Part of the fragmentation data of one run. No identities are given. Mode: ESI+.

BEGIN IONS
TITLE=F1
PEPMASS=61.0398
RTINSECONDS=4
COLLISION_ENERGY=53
61.040 100
51.082 3
END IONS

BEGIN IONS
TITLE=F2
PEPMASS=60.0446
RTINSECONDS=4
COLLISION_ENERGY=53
60.045 100
51.801 1
52.837 1
END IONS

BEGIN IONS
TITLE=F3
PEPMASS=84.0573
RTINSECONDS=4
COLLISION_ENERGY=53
56.050 100
74.097 28
51.064 21
END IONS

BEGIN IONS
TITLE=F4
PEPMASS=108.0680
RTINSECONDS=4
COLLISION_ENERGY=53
78.599 100
86.207 76
63.531 71
54.694 67
END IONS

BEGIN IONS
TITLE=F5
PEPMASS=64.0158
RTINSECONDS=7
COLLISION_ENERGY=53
57.973 100
54.042 96
55.916 87
51.489 86
53.665 86
59.345 85
62.274 84
56.116 82
56.086 81
57.945 78
END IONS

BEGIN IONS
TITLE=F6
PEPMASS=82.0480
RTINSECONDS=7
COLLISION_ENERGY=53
50.114 100
END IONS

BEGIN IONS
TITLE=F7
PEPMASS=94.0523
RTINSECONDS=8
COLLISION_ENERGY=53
54.034 100
64.615 71
82.088 70
END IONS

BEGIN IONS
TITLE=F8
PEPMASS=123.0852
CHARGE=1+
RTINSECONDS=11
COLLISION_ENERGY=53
123.086 100
80.050 17
96.075 10
95.061 9
96.045 9
68.050 8
END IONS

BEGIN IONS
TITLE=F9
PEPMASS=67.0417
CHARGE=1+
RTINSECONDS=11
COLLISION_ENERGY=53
66.034 100
67.029 90
END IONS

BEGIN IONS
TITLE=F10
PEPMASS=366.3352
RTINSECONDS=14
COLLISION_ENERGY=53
67.054 100
81.070 79
366.335 53
55.055 53
350.282 50
91.948 50
149.186 48
199.093 43
END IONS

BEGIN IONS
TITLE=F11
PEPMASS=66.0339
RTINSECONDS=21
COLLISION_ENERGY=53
66.034 100
60.235 10
END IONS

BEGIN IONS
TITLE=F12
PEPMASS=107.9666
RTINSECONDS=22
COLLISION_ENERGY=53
60.435 100
END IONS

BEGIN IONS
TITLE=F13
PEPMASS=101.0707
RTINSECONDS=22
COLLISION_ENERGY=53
60.045 100
53.385 13
50.797 10
END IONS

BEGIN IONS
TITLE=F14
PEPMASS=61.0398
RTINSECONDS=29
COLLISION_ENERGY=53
61.040 100
58.582 3
END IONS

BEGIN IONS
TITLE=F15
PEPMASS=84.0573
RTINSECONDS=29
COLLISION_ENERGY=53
56.050 100
50.279 31
END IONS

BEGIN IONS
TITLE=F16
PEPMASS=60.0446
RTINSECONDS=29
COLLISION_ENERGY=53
60.045 100
52.958 1
50.099 1
58.505 1
END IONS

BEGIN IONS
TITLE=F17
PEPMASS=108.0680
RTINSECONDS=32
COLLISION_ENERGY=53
55.448 100
96.661 92
68.786 88
80.342 86
74.352 82
56.416 75
END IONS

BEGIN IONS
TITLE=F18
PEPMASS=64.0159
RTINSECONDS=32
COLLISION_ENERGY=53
62.257 100
END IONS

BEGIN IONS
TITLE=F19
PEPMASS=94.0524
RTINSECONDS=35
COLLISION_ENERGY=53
91.951 100
66.085 78
51.056 70
END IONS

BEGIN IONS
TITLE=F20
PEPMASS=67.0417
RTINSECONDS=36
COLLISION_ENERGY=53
65.015 100
53.041 94
END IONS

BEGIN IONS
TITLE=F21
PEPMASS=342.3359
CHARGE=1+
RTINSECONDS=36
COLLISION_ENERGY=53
342.340 100
283.265 95
136.960 83
210.894 69
220.995 66
57.065 65
END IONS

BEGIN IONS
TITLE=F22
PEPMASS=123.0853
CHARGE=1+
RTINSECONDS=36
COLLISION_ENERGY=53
123.086 100
80.050 17
95.061 14
95.068 13
78.034 12
105.977 10
68.058 10
61.906 9
END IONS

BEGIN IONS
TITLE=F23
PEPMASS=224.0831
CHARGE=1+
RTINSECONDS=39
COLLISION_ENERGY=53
72.937 100
56.943 63
125.016 56
113.964 50
131.974 29
89.039 19
111.069 17
END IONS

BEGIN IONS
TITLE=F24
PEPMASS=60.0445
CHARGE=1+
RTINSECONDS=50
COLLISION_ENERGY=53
56.128 100
END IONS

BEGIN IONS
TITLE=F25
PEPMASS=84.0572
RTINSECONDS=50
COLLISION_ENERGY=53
56.050 100
59.142 37
53.450 34
55.152 34
END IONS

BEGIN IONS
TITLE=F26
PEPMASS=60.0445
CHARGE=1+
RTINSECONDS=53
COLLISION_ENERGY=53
60.045 100
57.735 2
52.741 2
56.857 1
57.613 1
53.751 1
50.995 1
END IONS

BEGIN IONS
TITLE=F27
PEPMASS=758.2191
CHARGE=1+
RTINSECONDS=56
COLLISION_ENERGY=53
91.058 100
55.055 94
67.055 85
79.054 71
81.070 70
105.070 60
91.054 40
758.226 40
95.050 35
62.990 32
END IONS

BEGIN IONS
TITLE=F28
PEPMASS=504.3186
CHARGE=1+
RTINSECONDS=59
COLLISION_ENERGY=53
142.058 100
67.055 95
91.952 95
149.865 83
END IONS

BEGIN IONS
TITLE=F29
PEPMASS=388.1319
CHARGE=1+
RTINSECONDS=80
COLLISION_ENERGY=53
127.013 100
388.135 17
89.039 14
100.997 13
371.232 12
147.860 9
59.895 9
190.127 9
122.116 9
50.984 7
END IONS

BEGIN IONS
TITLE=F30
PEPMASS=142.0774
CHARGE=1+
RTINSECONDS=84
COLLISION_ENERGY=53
142.078 100
115.055 78
116.058 11
73.087 8
62.955 7
END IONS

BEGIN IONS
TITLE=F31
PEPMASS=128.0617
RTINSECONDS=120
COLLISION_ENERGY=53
128.062 100
90.042 11
102.047 10
91.952 9
78.047 5
111.055 5
91.947 5
85.076 5
122.095 4
70.069 4
END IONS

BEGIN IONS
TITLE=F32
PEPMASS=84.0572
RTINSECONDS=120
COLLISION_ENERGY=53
56.050 100
57.924 34
END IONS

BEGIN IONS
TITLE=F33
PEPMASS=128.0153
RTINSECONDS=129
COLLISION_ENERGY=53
128.016 100
102.047 37
90.042 32
78.047 20
91.050 15
111.056 13
85.076 11
96.863 10
END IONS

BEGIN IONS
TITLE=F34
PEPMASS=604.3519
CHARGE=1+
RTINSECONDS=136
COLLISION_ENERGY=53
604.357 100
69.034 45
587.327 39
91.949 28
275.919 23
99.044 21
91.954 20
57.014 13
END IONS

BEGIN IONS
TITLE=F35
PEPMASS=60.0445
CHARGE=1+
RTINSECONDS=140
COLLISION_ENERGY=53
60.045 100
60.081 21
END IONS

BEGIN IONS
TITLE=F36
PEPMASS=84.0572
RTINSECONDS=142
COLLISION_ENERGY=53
56.050 100
77.185 40
53.479 34
60.412 32
END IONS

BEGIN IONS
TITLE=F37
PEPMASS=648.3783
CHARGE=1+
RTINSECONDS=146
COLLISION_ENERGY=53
648.384 100
69.034 32
631.347 31
610.897 27
91.949 25
83.049 24
89.060 23
364.291 22
451.375 21
58.080 20
END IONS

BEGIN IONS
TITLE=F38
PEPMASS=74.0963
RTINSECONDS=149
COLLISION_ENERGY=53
74.097 100
62.263 5
END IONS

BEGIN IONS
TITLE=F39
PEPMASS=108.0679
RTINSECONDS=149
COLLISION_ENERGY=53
52.418 100
56.781 82
END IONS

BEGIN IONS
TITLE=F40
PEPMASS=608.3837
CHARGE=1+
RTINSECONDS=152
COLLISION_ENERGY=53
608.386 100
89.060 29
351.319 23
94.962 19
457.816 19
159.062 18
374.231 17
382.907 16
95.887 16
134.887 16
END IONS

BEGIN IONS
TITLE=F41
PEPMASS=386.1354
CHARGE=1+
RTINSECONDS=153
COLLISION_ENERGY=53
125.016 100
87.032 24
386.136 19
165.012 11
88.885 10
79.101 10
52.914 8
END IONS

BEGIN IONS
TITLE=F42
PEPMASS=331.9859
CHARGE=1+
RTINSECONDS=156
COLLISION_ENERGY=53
128.062 100
331.987 38
129.070 33
157.065 30
91.951 29
272.950 28
184.052 27
220.028 19
139.054 18
240.058 16
END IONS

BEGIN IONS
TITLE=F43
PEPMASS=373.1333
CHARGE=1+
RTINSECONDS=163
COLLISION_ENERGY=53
91.953 100
91.947 78
125.016 77
167.979 77
318.940 76
138.840 75
217.985 72
294.285 70
161.998 70
90.978 66
END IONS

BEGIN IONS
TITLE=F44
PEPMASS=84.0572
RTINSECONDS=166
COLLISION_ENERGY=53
56.050 100
56.070 25
54.080 22
END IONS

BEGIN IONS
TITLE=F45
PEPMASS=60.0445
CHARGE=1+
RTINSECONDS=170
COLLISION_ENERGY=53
60.045 100
60.081 24
END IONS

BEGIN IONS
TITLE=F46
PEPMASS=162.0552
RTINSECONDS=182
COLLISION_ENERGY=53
58.066 100
58.995 84
162.058 21
99.027 17
86.990 13
116.054 8
105.001 7
73.011 7
145.032 5
82.065 3
END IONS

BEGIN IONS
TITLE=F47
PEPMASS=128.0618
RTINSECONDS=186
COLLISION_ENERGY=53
128.062 100
102.047 12
78.047 8
90.042 5
91.050 3
114.100 3
END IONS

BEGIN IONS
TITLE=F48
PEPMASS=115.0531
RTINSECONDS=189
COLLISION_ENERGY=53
115.055 100
89.039 28
80.965 9
60.942 9
68.904 9
END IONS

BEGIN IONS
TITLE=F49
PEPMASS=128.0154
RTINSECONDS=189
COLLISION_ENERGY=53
128.016 100
102.047 85
78.047 43
90.042 33
102.000 24
61.963 12
END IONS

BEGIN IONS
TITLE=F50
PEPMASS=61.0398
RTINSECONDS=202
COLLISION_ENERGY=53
61.040 100
59.056 1
END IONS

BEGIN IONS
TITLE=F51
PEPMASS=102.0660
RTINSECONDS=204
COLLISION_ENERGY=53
61.040 100
END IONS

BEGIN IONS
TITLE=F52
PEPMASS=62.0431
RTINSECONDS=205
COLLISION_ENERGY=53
62.043 100
62.037 64
END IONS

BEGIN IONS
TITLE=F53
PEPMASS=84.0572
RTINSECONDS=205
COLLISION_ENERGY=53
56.050 100
66.263 37
51.572 30
END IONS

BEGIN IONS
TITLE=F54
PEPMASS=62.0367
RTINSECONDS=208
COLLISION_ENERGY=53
62.043 100
62.037 60
END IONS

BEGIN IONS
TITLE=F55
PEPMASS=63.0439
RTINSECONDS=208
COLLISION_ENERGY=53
63.044 100
END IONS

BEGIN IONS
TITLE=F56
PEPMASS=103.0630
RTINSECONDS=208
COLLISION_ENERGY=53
61.040 100
62.043 48
62.037 27
END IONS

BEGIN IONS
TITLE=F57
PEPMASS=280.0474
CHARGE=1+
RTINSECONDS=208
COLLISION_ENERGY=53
125.016 100
126.019 99
239.102 39
158.997 22
198.201 19
92.021 19
248.166 18
117.065 18
END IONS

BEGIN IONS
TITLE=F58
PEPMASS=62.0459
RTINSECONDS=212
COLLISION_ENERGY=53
62.043 100
62.037 66
END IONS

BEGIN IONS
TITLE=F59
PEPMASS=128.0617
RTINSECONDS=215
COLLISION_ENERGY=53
128.062 100
102.047 13
90.042 10
78.047 5
102.000 5
108.880 4
114.056 3
91.050 3
END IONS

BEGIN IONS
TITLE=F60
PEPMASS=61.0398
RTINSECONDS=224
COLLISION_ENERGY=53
61.040 100
END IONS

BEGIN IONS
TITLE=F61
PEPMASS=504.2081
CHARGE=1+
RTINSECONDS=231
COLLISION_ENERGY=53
221.111 100
90.037 28
71.991 23
91.949 15
105.070 10
73.011 9
438.841 9
400.386 8
110.944 8
END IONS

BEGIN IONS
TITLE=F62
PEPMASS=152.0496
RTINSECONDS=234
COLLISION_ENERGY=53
61.002 100
87.018 30
90.000 14
105.041 10
134.026 7
108.011 6
58.995 5
91.949 4
152.049 4
92.046 4
END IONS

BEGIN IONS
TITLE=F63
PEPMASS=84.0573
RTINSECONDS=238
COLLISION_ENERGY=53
56.050 100
52.057 23
END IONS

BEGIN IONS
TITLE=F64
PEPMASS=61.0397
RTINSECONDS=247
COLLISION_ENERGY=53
61.040 100
END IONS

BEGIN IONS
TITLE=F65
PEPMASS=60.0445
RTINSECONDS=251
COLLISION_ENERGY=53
60.045 100
60.081 25
59.972 1
59.558 1
END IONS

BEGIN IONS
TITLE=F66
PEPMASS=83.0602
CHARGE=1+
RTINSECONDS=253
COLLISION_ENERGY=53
83.061 100
67.388 65
END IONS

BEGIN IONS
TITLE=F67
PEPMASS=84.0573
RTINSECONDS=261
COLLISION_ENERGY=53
56.050 100
82.105 29
END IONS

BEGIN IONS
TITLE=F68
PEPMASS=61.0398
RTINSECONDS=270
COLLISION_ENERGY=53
61.040 100
END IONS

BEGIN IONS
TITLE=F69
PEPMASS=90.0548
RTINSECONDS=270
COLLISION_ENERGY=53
72.081 100
END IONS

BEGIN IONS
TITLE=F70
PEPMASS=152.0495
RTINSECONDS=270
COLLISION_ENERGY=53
61.002 100
90.000 20
87.017 13
56.063 12
79.048 12
END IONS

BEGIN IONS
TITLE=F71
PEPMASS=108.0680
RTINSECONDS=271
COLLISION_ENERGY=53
59.623 100
62.503 96
55.533 84
END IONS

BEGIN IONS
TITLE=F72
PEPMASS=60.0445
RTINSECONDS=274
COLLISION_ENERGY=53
60.045 100
58.314 1
END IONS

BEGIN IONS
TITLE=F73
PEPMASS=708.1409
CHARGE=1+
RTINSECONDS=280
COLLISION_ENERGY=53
134.060 100
91.952 36
106.065 28
454.691 22
148.006 20
441.413 17
91.948 17
338.673 17
425.118 16
END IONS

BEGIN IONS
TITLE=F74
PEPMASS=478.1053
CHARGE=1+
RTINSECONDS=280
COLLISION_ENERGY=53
134.060 100
91.952 34
339.369 26
127.973 20
71.938 19
END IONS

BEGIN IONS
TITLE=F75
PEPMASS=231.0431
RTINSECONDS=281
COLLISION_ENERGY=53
91.949 100
71.930 94
84.105 89
END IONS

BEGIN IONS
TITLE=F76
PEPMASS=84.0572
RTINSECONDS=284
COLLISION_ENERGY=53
56.050 100
61.908 30
END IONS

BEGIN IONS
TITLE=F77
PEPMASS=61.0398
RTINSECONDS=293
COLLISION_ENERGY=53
61.040 100
END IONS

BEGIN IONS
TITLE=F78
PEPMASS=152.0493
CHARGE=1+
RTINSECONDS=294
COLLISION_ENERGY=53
61.002 100
87.018 21
88.084 12
152.051 11
64.988 10
52.912 9
114.878 9
70.099 8
END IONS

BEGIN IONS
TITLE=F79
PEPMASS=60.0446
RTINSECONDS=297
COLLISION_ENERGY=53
60.045 100
60.081 25
END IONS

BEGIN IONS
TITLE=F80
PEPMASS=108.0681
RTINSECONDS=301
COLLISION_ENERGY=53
70.290 100
56.935 99
95.308 92
END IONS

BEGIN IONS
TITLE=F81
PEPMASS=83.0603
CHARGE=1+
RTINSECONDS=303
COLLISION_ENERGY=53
56.050 100
END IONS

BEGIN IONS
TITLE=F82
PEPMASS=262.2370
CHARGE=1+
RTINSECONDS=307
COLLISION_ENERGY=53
262.240 100
88.076 53
214.217 51
150.163 21
178.200 21
END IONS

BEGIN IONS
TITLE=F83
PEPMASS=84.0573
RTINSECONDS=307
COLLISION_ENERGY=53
56.050 100
END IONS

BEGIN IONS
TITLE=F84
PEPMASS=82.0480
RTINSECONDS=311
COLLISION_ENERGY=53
53.962 100
END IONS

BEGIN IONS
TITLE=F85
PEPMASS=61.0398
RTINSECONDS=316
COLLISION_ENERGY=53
61.040 100
END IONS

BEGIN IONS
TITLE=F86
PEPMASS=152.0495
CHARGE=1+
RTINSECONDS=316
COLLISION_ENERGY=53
61.002 100
87.018 29
134.027 11
105.042 9
136.077 9
123.047 7
END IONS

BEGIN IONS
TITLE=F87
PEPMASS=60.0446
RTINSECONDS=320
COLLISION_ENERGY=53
60.045 100
50.099 1
54.487 1
END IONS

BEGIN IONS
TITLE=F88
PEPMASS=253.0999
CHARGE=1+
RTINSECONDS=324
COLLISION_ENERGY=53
98.060 100
253.100 72
120.081 51
56.014 35
132.081 35
117.058 35
91.054 34
191.064 32
103.054 32
147.092 31
END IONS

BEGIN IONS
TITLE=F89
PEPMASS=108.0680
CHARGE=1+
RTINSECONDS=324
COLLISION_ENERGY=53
91.951 100
102.367 88
55.294 79
END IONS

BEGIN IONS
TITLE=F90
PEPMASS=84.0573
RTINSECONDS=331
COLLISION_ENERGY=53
56.050 100
75.738 20
77.160 17
77.399 16
62.817 14
65.775 14
55.277 14
END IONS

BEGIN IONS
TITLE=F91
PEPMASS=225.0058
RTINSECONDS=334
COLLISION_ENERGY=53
126.019 100
125.015 74
184.037 43
127.039 34
89.984 27
END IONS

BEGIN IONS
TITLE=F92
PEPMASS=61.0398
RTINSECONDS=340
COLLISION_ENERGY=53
61.040 100
END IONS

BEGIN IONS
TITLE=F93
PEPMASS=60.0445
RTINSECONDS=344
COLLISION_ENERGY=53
60.045 100
60.081 22
59.154 1
END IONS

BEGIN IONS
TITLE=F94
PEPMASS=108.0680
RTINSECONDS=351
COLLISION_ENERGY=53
75.019 100
95.085 100
58.074 91
END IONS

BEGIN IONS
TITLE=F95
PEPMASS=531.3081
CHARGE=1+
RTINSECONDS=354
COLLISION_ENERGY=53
91.054 100
514.281 73
79.055 71
443.435 58
386.001 55
432.198 51
117.071 49
66.951 43
54.900 40
END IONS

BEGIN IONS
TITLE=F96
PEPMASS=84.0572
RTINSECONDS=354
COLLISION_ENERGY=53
56.050 100
69.949 19
END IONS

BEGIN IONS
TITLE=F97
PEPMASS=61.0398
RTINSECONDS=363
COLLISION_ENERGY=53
61.040 100
END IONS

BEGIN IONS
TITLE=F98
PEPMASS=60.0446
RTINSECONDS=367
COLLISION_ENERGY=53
60.045 100
51.963 1
END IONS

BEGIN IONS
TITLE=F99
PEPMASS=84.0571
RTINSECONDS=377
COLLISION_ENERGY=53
56.050 100
67.226 25
79.748 22
72.325 20
50.252 18
56.393 18
51.196 17
END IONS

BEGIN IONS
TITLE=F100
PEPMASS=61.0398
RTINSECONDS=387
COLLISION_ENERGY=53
61.040 100
END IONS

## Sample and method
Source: Rattus norvegicus
Mass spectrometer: Thermo Q Exactive Orbitrap
Sample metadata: material: serum; time: 3 weeks treatment; health: control (group housed); treatment: vehicle (saline); group: Control; chromatography: HILIC; SeQuant ZIC-HILIC (150 x 2.1mm,5um)
Project: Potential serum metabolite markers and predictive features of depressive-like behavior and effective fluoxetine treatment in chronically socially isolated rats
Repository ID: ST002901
